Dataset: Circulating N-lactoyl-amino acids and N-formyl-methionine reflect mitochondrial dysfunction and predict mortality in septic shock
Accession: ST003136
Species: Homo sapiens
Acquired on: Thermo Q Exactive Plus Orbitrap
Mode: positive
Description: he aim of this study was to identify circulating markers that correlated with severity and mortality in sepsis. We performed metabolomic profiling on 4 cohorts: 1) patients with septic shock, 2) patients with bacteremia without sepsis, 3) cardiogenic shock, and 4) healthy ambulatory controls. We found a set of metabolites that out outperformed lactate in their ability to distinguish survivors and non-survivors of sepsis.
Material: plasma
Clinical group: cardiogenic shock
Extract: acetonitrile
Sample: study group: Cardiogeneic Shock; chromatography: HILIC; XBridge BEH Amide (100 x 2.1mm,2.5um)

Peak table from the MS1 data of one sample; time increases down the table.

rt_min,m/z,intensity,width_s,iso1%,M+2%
1.41,115.050,5.0e5,5,-,-
1.41,122.060,2.9e5,5,-,-
1.41,167.092,2.9e5,6,-,-
1.41,97.040,2.6e5,6,-,-
1.41,87.055,1.7e5,6,-,-
1.41,111.055,1.6e5,6,-,-
1.41,185.154,1.2e5,5,-,-
1.43,74.060,1.1e6,5,-,-
1.43,72.044,4.8e5,4,-,-
1.43,84.044,4.1e5,6,-,-
1.43,115.075,3.2e5,6,-,-
1.43,151.111,2.5e5,5,-,-
1.43,129.091,1.9e5,5,-,-
1.43,100.083,1.2e5,5,-,-
1.43,96.044,1.0e5,8,-,-
1.43,171.138,7.4e4,8,-,-
1.45,166.086,9.7e5,5,-,-
1.45,88.076,9.1e5,6,-,-
1.45,93.070,5.6e5,6,-,-
1.45,141.091,2.1e5,5,-,-
1.45,172.072,1.8e5,7,-,-
1.45,169.122,1.7e5,8,-,-
1.47,90.064,1.0e6,3,-,-
1.47,172.133,6.9e5,5,-,-
1.47,273.054,6.6e5,5,-,-
1.47,142.123,6.1e5,7,-,-
1.47,89.840,5.6e5,3,-,-
1.47,250.057,4.7e5,3,-,-
1.47,130.086,4.7e5,5,-,-
1.47,260.168,4.2e5,3,-,-
1.47,118.065,3.4e5,7,-,-
1.47,118.086,3.3e5,8,-,-
1.47,171.149,2.8e5,6,-,-
1.47,155.106,2.8e5,7,-,-
1.47,234.031,2.6e5,5,-,-
1.47,330.264,2.4e5,5,-,-
1.47,583.254,2.4e5,5,-,-
1.47,383.244,2.1e5,5,-,-
1.47,98.983,2.0e5,6,-,-
1.47,128.107,1.8e5,9,-,-
1.47,195.138,8.8e4,7,-,-
1.47,181.122,6.6e4,7,-,-
1.47,140.107,6.3e4,7,-,-
1.48,820.583,6.2e5,7,58,-
1.48,854.568,5.9e5,5,-,-
1.48,848.651,5.4e5,7,47,-
1.48,780.586,5.0e5,8,61,-
1.48,846.636,4.9e5,5,-,-
1.48,858.598,4.5e5,5,41,-
1.48,856.583,3.8e5,6,-,-
1.48,84.282,3.7e5,12,-,-
1.48,262.038,3.5e5,8,-,-
1.48,860.615,3.4e5,5,-,-
1.48,844.620,3.0e5,5,-,-
1.48,876.681,2.8e5,6,56,-
1.48,131.107,2.5e5,5,-,-
1.48,874.665,2.4e5,5,-,-
1.48,198.128,2.4e5,5,-,-
1.48,828.550,2.1e5,5,-,-
1.48,231.070,1.5e5,5,-,-
1.48,183.149,1.4e5,6,-,-
1.48,155.143,1.3e5,6,-,-
1.48,207.113,1.3e5,9,-,-
1.50,87.398,1.0e6,5,-,-
1.50,764.558,9.8e5,7,46,-
1.50,92.731,9.8e5,5,-,-
1.50,750.543,8.6e5,8,51,-
1.50,89.952,7.4e5,6,-,-
1.50,89.615,5.9e5,5,-,-
1.50,85.173,5.5e5,6,-,-
1.50,363.216,3.9e5,6,-,-
1.50,776.559,3.4e5,6,61,-
1.50,774.542,3.2e5,6,-,-
1.50,325.248,3.2e5,7,-,-
1.50,88.399,3.1e5,6,-,-
1.50,778.571,3.0e5,5,-,-
1.50,850.666,2.6e5,10,58,-
1.50,85.508,2.1e5,6,-,-
1.50,862.630,2.0e5,6,-,-
1.50,251.185,1.9e5,5,-,-
1.50,93.067,1.1e5,6,-,-
1.50,202.647,9.7e4,5,-,-
1.52,748.526,6.9e5,7,51,-
1.52,86.726,6.2e5,6,-,-
1.52,792.552,4.5e5,9,-,-
1.52,85.397,4.5e5,6,-,-
1.52,263.059,3.9e5,7,-,-
1.52,778.537,3.8e5,7,-,-
1.52,90.288,3.4e5,5,-,-
1.52,824.613,3.3e5,7,-,-
1.52,153.127,3.2e5,9,-,-
1.52,195.639,2.2e5,7,-,-
1.52,90.400,1.9e5,5,-,-
1.52,740.558,1.8e5,6,-,-
1.52,84.506,1.8e5,6,-,-
1.54,724.526,9.8e5,7,52,24
1.54,768.553,9.6e5,8,46,-
1.54,764.522,8.7e5,6,59,-
1.54,125.000,6.8e5,6,-,-
1.54,754.538,6.8e5,7,56,-
